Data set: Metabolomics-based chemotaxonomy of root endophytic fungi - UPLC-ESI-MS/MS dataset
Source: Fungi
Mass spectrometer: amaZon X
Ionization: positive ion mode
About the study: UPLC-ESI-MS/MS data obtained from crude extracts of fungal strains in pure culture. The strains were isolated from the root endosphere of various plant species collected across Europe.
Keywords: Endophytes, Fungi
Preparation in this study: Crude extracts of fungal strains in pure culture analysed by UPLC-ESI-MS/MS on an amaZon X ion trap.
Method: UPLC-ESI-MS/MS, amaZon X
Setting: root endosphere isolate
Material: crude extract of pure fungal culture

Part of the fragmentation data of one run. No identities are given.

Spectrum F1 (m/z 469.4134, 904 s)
257.005 30
283.094 38
313.050 44
329.196 31
335.147 28
337.084 26
339.167 66
340.119 27
341.067 26
350.285 27
357.038 38
369.189 40
413.134 100
451.235 75

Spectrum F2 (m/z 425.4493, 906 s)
200.030 51
200.971 32
239.039 36
322.390 24
334.209 27
380.133 32
396.328 31
397.246 15
403.175 18
406.273 51
406.850 25
407.267 100
408.045 25
408.349 45

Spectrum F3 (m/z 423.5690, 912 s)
130.053 3
172.060 10
200.035 100
201.043 11
202.039 3

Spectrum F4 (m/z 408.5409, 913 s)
226.138 22
240.103 15
268.138 39
269.096 9
322.204 10
350.204 99
351.212 18
364.218 18
365.310 18
366.304 100
367.282 20
380.218 28
381.216 9
390.145 12

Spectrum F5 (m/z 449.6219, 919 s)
172.087 14
200.033 100
201.044 15
202.019 6

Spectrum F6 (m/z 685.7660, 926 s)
429.901 32
430.959 45
441.147 22
445.241 11
453.498 19
494.321 9
497.149 24
499.178 20
515.224 100
515.450 10
545.240 17
551.146 11
640.180 46
641.366 25

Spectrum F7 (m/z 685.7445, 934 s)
386.803 24
405.070 40
427.460 25
445.397 38
459.206 10
515.293 100
515.501 31
516.490 22
549.036 61
560.366 50
599.678 31
621.022 64
654.366 27
683.460 36

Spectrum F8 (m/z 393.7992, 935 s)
199.058 10
211.122 9
213.051 5
227.073 6
241.070 4
251.152 7
253.104 8
267.105 20
268.119 100
269.121 32
270.104 11
309.199 5
335.231 14
336.296 6

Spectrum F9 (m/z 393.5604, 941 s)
134.119 4
199.097 8
211.129 6
213.088 4
215.130 5
251.110 8
267.147 21
268.108 100
269.129 40
309.160 5
322.224 4
335.188 17
349.206 4
375.294 10

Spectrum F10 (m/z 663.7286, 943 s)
336.152 3
495.242 27
496.245 15
497.191 5
551.247 76
551.730 2
552.232 28
553.239 5
607.279 100
608.246 27

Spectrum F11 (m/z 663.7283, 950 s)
336.084 12
337.121 2
403.150 5
449.182 5
481.280 4
495.196 22
496.180 15
497.267 4
549.245 12
551.249 98
552.230 39
553.217 8
607.274 100
608.231 34

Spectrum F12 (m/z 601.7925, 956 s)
349.107 100
350.143 17
351.046 2
459.305 14
460.299 2
471.320 5
545.410 7
